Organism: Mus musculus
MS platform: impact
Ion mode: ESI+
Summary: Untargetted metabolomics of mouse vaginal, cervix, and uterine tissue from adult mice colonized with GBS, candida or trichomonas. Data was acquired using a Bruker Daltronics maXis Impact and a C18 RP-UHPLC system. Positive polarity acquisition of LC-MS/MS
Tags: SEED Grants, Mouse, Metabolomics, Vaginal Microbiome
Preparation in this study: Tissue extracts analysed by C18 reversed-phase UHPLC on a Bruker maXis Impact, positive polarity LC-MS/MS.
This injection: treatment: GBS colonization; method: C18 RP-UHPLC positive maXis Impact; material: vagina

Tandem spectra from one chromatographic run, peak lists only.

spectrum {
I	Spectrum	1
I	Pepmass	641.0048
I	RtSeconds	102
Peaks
MZ:540.0086 intensity:5
MZ:582.0177 intensity:12
MZ:601.9650 intensity:6
MZ:602.0229 intensity:100
MZ:603.0240 intensity:13
MZ:622.0231 intensity:5
MZ:640.9982 intensity:5
}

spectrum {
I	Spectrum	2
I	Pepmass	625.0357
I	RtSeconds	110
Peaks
MZ:331.9536 intensity:1
MZ:393.9696 intensity:2
MZ:413.9770 intensity:1
MZ:415.9720 intensity:1
MZ:455.9877 intensity:2
MZ:475.9931 intensity:2
MZ:477.9893 intensity:4
MZ:540.0057 intensity:10
MZ:541.0085 intensity:1
MZ:558.0153 intensity:3
MZ:622.0287 intensity:100
MZ:623.0315 intensity:17
}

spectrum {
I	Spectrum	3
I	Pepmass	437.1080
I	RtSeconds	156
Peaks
MZ:108.0436 intensity:6
MZ:124.0870 intensity:21
MZ:156.0084 intensity:22
MZ:204.0453 intensity:22
MZ:205.0482 intensity:4
MZ:215.1309 intensity:4
MZ:279.0910 intensity:54
MZ:280.0957 intensity:19
MZ:281.0912 intensity:6
MZ:335.0511 intensity:25
MZ:336.0478 intensity:5
MZ:353.0584 intensity:26
MZ:354.0679 intensity:5
MZ:371.0713 intensity:100
MZ:372.0728 intensity:15
}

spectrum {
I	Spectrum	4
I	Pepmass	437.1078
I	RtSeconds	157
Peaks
MZ:92.0478 intensity:5
MZ:108.0444 intensity:14
MZ:124.0883 intensity:23
MZ:156.0114 intensity:21
MZ:186.0318 intensity:5
MZ:204.0442 intensity:45
MZ:205.0453 intensity:7
MZ:279.0916 intensity:52
MZ:280.0954 intensity:10
MZ:298.0670 intensity:9
MZ:317.0367 intensity:5
MZ:335.0482 intensity:26
MZ:336.0533 intensity:6
MZ:353.0620 intensity:19
MZ:371.0696 intensity:100
MZ:372.0758 intensity:12
MZ:373.0716 intensity:9
MZ:389.0827 intensity:6
}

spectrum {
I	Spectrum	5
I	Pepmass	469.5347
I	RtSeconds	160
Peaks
MZ:156.0119 intensity:6
MZ:279.0867 intensity:6
MZ:280.0875 intensity:6
MZ:301.0717 intensity:8
MZ:317.0341 intensity:6
MZ:335.0507 intensity:19
MZ:337.0497 intensity:8
MZ:353.0580 intensity:21
MZ:371.0717 intensity:100
MZ:372.0714 intensity:13
MZ:373.0647 intensity:9
MZ:459.5320 intensity:6
}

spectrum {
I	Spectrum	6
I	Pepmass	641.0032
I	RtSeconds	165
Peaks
MZ:455.9869 intensity:5
MZ:518.0060 intensity:13
MZ:522.0052 intensity:6
MZ:539.9995 intensity:6
MZ:582.0126 intensity:8
MZ:602.0228 intensity:100
MZ:603.0239 intensity:13
MZ:622.0325 intensity:11
MZ:637.9677 intensity:5
MZ:641.0049 intensity:11
}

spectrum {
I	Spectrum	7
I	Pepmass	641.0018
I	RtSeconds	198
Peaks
MZ:582.0104 intensity:10
MZ:602.0223 intensity:100
MZ:603.0237 intensity:26
MZ:604.0267 intensity:9
MZ:622.0521 intensity:8
MZ:640.9988 intensity:8
}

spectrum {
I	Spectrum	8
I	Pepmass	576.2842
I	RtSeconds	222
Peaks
MZ:115.0370 intensity:5
MZ:123.1164 intensity:15
MZ:175.1187 intensity:8
MZ:177.1412 intensity:15
MZ:178.1331 intensity:5
MZ:191.1195 intensity:13
MZ:204.0463 intensity:6
MZ:239.0841 intensity:10
MZ:305.1039 intensity:9
MZ:322.1328 intensity:14
MZ:362.1660 intensity:100
MZ:363.1685 intensity:25
MZ:364.1731 intensity:8
MZ:576.2867 intensity:19
}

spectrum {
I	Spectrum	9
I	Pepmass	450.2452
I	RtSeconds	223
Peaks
MZ:89.0582 intensity:5
MZ:133.0867 intensity:6
MZ:447.2370 intensity:21
MZ:447.7363 intensity:17
MZ:450.2458 intensity:100
}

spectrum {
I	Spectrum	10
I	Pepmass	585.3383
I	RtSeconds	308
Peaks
MZ:102.0917 intensity:5
MZ:123.1171 intensity:26
MZ:159.0676 intensity:9
MZ:162.0792 intensity:5
MZ:176.0917 intensity:8
MZ:202.1080 intensity:17
MZ:216.1237 intensity:100
MZ:217.1274 intensity:10
MZ:324.2152 intensity:18
MZ:331.1867 intensity:5
MZ:371.2182 intensity:48
MZ:372.2177 intensity:8
MZ:558.0114 intensity:10
MZ:585.3353 intensity:30
}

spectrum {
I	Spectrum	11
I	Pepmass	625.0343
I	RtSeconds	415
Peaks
MZ:393.9709 intensity:2
MZ:413.9779 intensity:1
MZ:415.9727 intensity:2
MZ:455.9884 intensity:2
MZ:475.9930 intensity:2
MZ:477.9892 intensity:4
MZ:540.0056 intensity:10
MZ:541.0075 intensity:1
MZ:558.0171 intensity:4
MZ:622.0290 intensity:100
MZ:623.0320 intensity:17
}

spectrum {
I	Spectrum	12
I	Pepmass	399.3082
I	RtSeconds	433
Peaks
MZ:115.9627 intensity:6
MZ:116.9723 intensity:10
MZ:331.9582 intensity:5
MZ:332.9371 intensity:6
MZ:399.3082 intensity:100
}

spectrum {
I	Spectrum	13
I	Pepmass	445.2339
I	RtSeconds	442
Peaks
MZ:159.0217 intensity:6
MZ:179.0697 intensity:8
MZ:259.0309 intensity:9
MZ:315.0935 intensity:15
MZ:316.0995 intensity:4
MZ:333.1067 intensity:13
MZ:371.1572 intensity:5
MZ:389.1748 intensity:11
MZ:390.1734 intensity:6
MZ:443.3348 intensity:100
MZ:445.2352 intensity:50
}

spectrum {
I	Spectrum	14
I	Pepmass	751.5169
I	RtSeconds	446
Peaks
MZ:184.0787 intensity:2
MZ:751.5185 intensity:100
}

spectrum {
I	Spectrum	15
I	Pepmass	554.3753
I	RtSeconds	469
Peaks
MZ:554.3734 intensity:100
MZ:554.8751 intensity:57
}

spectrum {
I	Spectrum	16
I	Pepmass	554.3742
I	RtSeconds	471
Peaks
MZ:447.2935 intensity:4
MZ:554.3735 intensity:100
}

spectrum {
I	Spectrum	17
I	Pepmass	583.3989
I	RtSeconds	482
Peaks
MZ:447.3002 intensity:5
MZ:558.0096 intensity:7
MZ:583.3934 intensity:100
}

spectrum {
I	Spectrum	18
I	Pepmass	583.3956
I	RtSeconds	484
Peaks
MZ:184.8887 intensity:5
MZ:519.2717 intensity:4
MZ:583.3942 intensity:100
}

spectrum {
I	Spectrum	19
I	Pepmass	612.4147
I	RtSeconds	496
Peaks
MZ:184.0757 intensity:4
MZ:184.8856 intensity:5
MZ:200.9524 intensity:3
MZ:252.8727 intensity:3
MZ:389.2524 intensity:4
MZ:612.4159 intensity:100
}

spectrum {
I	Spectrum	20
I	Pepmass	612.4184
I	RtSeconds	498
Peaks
MZ:128.9542 intensity:4
MZ:331.2057 intensity:3
MZ:612.4147 intensity:100
}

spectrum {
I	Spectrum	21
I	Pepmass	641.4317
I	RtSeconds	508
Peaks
MZ:641.4360 intensity:100
}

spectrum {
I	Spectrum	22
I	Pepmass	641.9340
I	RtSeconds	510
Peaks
MZ:184.8939 intensity:4
MZ:216.9227 intensity:5
MZ:641.9404 intensity:100
}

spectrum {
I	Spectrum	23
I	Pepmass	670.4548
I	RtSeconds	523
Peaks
MZ:184.0717 intensity:4
MZ:226.9496 intensity:6
MZ:622.0293 intensity:9
MZ:670.4559 intensity:100
}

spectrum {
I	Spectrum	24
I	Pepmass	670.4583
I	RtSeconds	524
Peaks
MZ:158.9664 intensity:5
MZ:226.9539 intensity:6
MZ:265.9645 intensity:3
MZ:622.0325 intensity:7
MZ:670.4579 intensity:100
}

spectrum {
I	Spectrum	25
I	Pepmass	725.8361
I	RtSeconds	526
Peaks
MZ:90.9754 intensity:5
MZ:226.9470 intensity:6
MZ:252.8754 intensity:8
MZ:320.8655 intensity:6
MZ:409.2663 intensity:7
MZ:447.2899 intensity:5
MZ:706.4868 intensity:6
MZ:725.8337 intensity:100
}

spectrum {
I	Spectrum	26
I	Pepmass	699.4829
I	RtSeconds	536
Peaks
MZ:158.9652 intensity:20
MZ:184.0724 intensity:6
MZ:226.9530 intensity:57
MZ:362.9326 intensity:5
MZ:438.2860 intensity:5
MZ:699.4776 intensity:100
}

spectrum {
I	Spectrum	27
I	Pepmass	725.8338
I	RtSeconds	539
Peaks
MZ:90.9774 intensity:5
MZ:216.9225 intensity:2
MZ:226.9515 intensity:6
MZ:252.8775 intensity:4
MZ:320.8643 intensity:7
MZ:380.2466 intensity:2
MZ:388.8495 intensity:2
MZ:438.2885 intensity:4
MZ:447.3018 intensity:2
MZ:456.8300 intensity:2
MZ:467.3046 intensity:3
MZ:467.8118 intensity:5
MZ:496.3260 intensity:3
MZ:612.4099 intensity:3
MZ:621.4228 intensity:2
MZ:725.8340 intensity:100
}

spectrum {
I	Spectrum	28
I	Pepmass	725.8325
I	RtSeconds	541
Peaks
MZ:158.9657 intensity:3
MZ:216.9229 intensity:2
MZ:226.9513 intensity:5
MZ:252.8798 intensity:3
MZ:320.8657 intensity:3
MZ:380.2458 intensity:2
MZ:389.2521 intensity:2
MZ:409.7662 intensity:2
MZ:438.2884 intensity:2
MZ:438.7952 intensity:3
MZ:447.3030 intensity:2
MZ:456.8321 intensity:2
MZ:496.3296 intensity:4
MZ:605.5601 intensity:2
MZ:679.4629 intensity:3
MZ:725.8336 intensity:100
}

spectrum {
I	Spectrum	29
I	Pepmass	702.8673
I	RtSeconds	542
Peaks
MZ:90.9767 intensity:9
MZ:158.9647 intensity:15
MZ:184.0703 intensity:5
MZ:184.8890 intensity:5
MZ:226.9519 intensity:100
MZ:362.9273 intensity:9
MZ:699.4813 intensity:18
MZ:699.9722 intensity:8
MZ:700.4921 intensity:7
}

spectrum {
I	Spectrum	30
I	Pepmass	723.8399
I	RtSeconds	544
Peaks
MZ:117.0922 intensity:44
MZ:158.9617 intensity:97
MZ:184.0729 intensity:100
MZ:226.9491 intensity:98
MZ:233.1745 intensity:54
MZ:252.8763 intensity:45
MZ:320.8650 intensity:72
MZ:351.2285 intensity:45
MZ:371.2442 intensity:61
MZ:380.2410 intensity:39
MZ:388.8518 intensity:40
MZ:409.2646 intensity:65
MZ:409.7707 intensity:39
MZ:438.2992 intensity:74
MZ:447.2961 intensity:45
MZ:496.3282 intensity:50
MZ:583.8894 intensity:55
MZ:679.4668 intensity:67
}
